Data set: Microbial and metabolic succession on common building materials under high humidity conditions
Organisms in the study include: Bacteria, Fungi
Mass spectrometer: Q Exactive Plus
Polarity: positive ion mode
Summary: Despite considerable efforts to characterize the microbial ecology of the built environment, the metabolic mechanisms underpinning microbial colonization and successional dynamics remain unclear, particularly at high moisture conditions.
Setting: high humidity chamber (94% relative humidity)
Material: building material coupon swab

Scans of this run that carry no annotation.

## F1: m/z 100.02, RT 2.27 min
strong (>30%): 55.0559 69.0352 83.0873 84.0461
medium (5-30%): 53.0401 55.0193 56.0509 58.0666 64.9018 67.0442 68.9838 71.0507 72.0822 81.0715 83.0508 86.9943 89.9760

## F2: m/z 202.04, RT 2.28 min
strong (>30%): 70.0668 98.9771 104.1088
medium (5-30%): 56.0511 56.9663 58.0667 69.0351 72.0824 84.0826 85.0151 85.0303 86.0981 96.0463 97.0301 98.0981 101.0102 107.0512 110.9774 124.9930 132.1037 143.0206 157.1359 158.9988
weak (<5%): 57.0351 60.0823 73.0299 84.0461 111.0570 112.0776 114.0568 114.0933 116.0719 126.0932 156.1045 184.0772 184.0993

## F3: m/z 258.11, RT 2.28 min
strong (>30%): 104.1087
medium (5-30%): 60.0824 86.0981 125.0017 184.0755 258.1132

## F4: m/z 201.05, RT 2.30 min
strong (>30%): 69.0352 70.0668 98.9772 104.1087 158.9985
medium (5-30%): 56.0511 56.9664 57.0349 58.0667 60.0822 61.0301 72.0826 73.0301 81.0352 83.0620 84.0460 85.0302 86.0980 87.0457 95.0619 97.0302 102.0931 110.9771 111.0573 124.9928 136.0773 154.0993 155.0839 182.0949 184.0660
weak (<5%): 71.0507 99.0458 127.0404 140.9882 161.0145 170.9987

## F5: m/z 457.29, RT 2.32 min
strong (>30%): 84.0462 104.1087 130.0516 148.0624
medium (5-30%): 70.0667 85.0494 86.0982 102.0569 184.0665 184.0924 274.1077
weak (<5%): 56.0509 60.0823 72.8801 84.0827 105.1124 113.1091 185.0985 251.0498 258.1128 310.1193

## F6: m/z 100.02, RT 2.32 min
strong (>30%): 55.0557 69.0351 84.0461
medium (5-30%): 53.0400 55.0193 56.0510 58.0667 70.0385 71.0508 81.0717 82.0669 83.0508 83.0873 89.9777
weak (<5%): 68.9835 86.9947

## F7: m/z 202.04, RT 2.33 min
strong (>30%): 56.0511 70.0668 98.9771 104.1088 143.1089 156.1404
medium (5-30%): 56.9664 57.0350 58.0667 61.0300 69.0352 72.0823 73.0301 84.0462 84.0824 85.0303 86.0984 93.0715 95.0872 97.0302 98.0982 101.0104 110.9770 112.9930 114.0931 138.1295 143.0211 155.0842 156.0791 156.1044 157.1352 158.9987 161.0150 184.0664 184.0991 187.0656

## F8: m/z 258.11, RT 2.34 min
strong (>30%): 104.1088
medium (5-30%): 60.0824 86.0982 125.0017 184.0757 258.1128
weak (<5%): 71.0746

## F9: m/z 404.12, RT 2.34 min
strong (>30%): 222.0225
medium (5-30%): 84.0826 86.0984 86.8764 104.1091 106.9483 111.9704 184.0672 209.8810 214.9135 221.2082 248.7482

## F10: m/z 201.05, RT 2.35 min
strong (>30%): 69.0353 98.9772 158.9989
medium (5-30%): 56.0511 56.9663 57.0351 70.0668 73.0300 81.0350 85.0302 97.0303 104.1088 110.9772 124.9935 143.1086 154.0998 154.1263 155.0847 156.1410 182.0968 182.1210
weak (<5%): 51.9486 71.9689 72.0824 72.8748 87.0459 89.9697 90.9571

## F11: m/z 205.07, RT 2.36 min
strong (>30%): 85.0122 85.0301 118.0670 146.0617 188.0727
medium (5-30%): 60.0822 65.0122 84.0462 84.0825 96.0458 102.0388 102.0565 118.0929 132.0831 138.0569 144.0825 158.1193 205.0696
weak (<5%): 56.0510 58.0666 86.0612

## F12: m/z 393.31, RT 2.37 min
strong (>30%): 70.0667 86.0982 104.1087 120.0825
medium (5-30%): 56.0509 60.0821 61.0121 69.0350 72.0823 72.8806 84.0460 84.0824 85.0300 96.0464 97.0301 98.0618 98.9771 104.0542 105.1121 113.8754 116.0727 136.0771 138.8665 148.0624 149.0258 166.0888 180.1046 184.0665 216.0910 258.1125 301.1942 337.8784 347.2010
weak (<5%): 58.0665

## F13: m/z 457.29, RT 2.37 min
strong (>30%): 84.0462 130.0518 148.0625
medium (5-30%): 70.0669 72.0825 85.0496 86.0984 102.0568 104.1089 184.0667 184.0922
weak (<5%): 56.0513 58.0667 60.0825 84.0827 85.0302 149.0660 185.1005 274.1098

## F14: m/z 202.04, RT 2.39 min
strong (>30%): 70.0667 98.9771 104.1088 143.1087 156.1402 184.0649
medium (5-30%): 56.0511 56.9664 57.0349 69.0351 72.0824 79.0559 81.0351 81.0715 82.0668 84.0461 84.0826 85.0302 86.0981 93.0717 95.0872 97.0301 101.0100 101.0364 110.9772 114.0568 130.0673 138.1294 143.0209 155.0837 156.1042 157.0782 157.1356 158.9987 161.0143 184.0997

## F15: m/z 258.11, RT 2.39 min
strong (>30%): 104.1087
medium (5-30%): 60.0824 86.0981 125.0016 184.0751 258.1127
weak (<5%): 98.9859

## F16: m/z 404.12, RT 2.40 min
strong (>30%): 104.1089 222.0222
medium (5-30%): 72.8806 84.0824 86.0981 113.8775 184.0666 193.9236 231.2314 298.8440 313.9100 388.2636

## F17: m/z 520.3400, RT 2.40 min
strong (>30%): 70.0668 84.0462 104.1088 148.0623
medium (5-30%): 60.0823 72.0822 74.0255 84.0824 86.0979 97.0298 98.0985 105.1121 110.0736 114.1044 116.0727 120.0826 130.0517 134.0467 149.0466 166.0997 184.0657 206.0485 298.0992 372.0356 408.2519
weak (<5%): 56.0511 56.9184 60.0571 73.0484 81.0352 85.0302 89.9726 102.0568 124.0777 175.1219 188.0733

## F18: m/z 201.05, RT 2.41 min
strong (>30%): 69.0352 85.0301 98.9771 104.1088 158.9985 184.0653
medium (5-30%): 56.9664 57.0351 58.0667 61.0299 67.0557 70.0668 71.0507 72.0824 73.0300 81.0351 81.0715 83.0508 84.0461 85.0412 86.0980 87.0458 95.0622 97.0302 99.0460 102.0931 110.9774 116.9879 124.9930 154.0881 154.0999 156.1408 182.0954
weak (<5%): 56.0509 60.0823 170.9983

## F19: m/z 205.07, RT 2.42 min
strong (>30%): 85.0303 118.0670 146.0617 188.0728
medium (5-30%): 102.0391 113.8701 132.0825 133.8748 138.0568 144.0830 159.0950 205.0708
weak (<5%): 60.0821 70.9495 104.1352 113.9681

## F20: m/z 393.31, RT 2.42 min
strong (>30%): 70.0668 85.0300 86.0983 104.1088 120.0826 184.0662 216.0902 240.0897 300.1122
medium (5-30%): 56.0508 69.0351 81.0349 84.0460 84.0826 89.9765 97.0300 98.9769 102.0565 116.0724 121.0664 130.0519 148.0627 149.0257 151.0409 180.1051 199.1826 225.0679 226.0750 230.1062 246.1002 270.3152 301.1194 372.0600 375.0416
weak (<5%): 60.0456 94.0667

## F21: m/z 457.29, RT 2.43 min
strong (>30%): 84.0461 104.1087 130.0516 148.0623
medium (5-30%): 70.0668 72.0823 86.0981 102.0567 123.0571 184.0660 184.0922
weak (<5%): 56.0509 58.0666 60.0823 72.8804 85.0303 85.0495 89.9755 97.0300 98.0618 103.0595 105.1123 113.8743 134.0476 136.0638 185.1010 228.0832 274.1098 310.1183 339.7276

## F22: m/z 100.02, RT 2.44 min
strong (>30%): 69.0351
medium (5-30%): 53.0401 55.0556 70.0386 71.0507 89.9753

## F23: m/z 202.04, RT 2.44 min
strong (>30%): 67.0558 69.0351 70.0667 98.9771 104.1087 113.0615 124.0774 184.0653 184.0984
medium (5-30%): 56.9664 57.0349 70.0303 72.0460 72.0825 73.0302 81.0353 81.0714 83.0509 84.0461 85.0301 85.0666 86.0982 93.0714 95.0509 97.0300 98.0255 101.0364 101.0614 111.0458 111.0822 116.0360 139.0775 142.0880 156.1041 156.1404 157.0778

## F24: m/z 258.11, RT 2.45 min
strong (>30%): 104.1088
medium (5-30%): 60.0824 86.0982 125.0017 184.0764 258.1133
weak (<5%): 71.0748

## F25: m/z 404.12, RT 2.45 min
strong (>30%): 104.1089 149.0468 222.0222
medium (5-30%): 70.0669 72.0825 84.0459 84.0826 86.0982 150.0474 151.0263 184.0657 360.2420 361.2451 362.2437
weak (<5%): 85.0302 97.0305 98.9772 130.0518 134.0472 151.0434 153.0230 167.0579

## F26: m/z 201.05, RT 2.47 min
strong (>30%): 69.0351 85.0301 98.9771 104.1087 158.9985
medium (5-30%): 56.9664 57.0351 61.0300 67.0559 70.0668 71.0509 72.0824 73.0301 81.0352 81.0716 83.0509 84.0461 86.0981 87.0459 95.0509 95.0871 97.0302 99.0458 102.0932 110.9772 111.0459 113.0615 116.9878 124.0774 124.9930 130.0516 142.0880 155.0724 170.9986 184.0654 184.0986

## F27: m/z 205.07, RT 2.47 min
strong (>30%): 85.0301 118.0669 146.0619 188.0728 205.0710
medium (5-30%): 60.0824 64.9220 84.0459 86.0280 86.0331 86.0984 89.9748 113.8742 138.0568 139.0593 144.0829

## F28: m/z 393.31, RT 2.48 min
strong (>30%): 104.1087 216.0903 240.0905 300.1116
medium (5-30%): 69.0350 70.0667 84.0461 85.0303 86.0981 98.9771 151.0409 184.0663 204.0909 225.0676 230.1062 246.1020
weak (<5%): 56.9662 61.0300 68.0509 73.0301 97.0301 102.0569 125.0616 130.0516 134.0465 148.0627 149.0252 154.9444 167.0727 180.1047 197.0839 202.0751 217.0940 226.0752 268.0855 301.1151

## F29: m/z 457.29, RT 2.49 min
strong (>30%): 84.0461 104.1087 123.0568 130.0515 148.0623
medium (5-30%): 70.0667 85.0299 86.0980 98.0619 102.0567 136.0645 184.0661 184.0930
weak (<5%): 60.0823 65.8975 69.0348 72.8783 80.9856 84.0827 85.0496 89.9725 95.0501 98.9774 113.1092 120.0822 288.9475 303.2729 343.0957 351.0354 440.1858

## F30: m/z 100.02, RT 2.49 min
strong (>30%): 69.0351 71.0508
medium (5-30%): 53.0401 55.0556 81.0359 87.0405
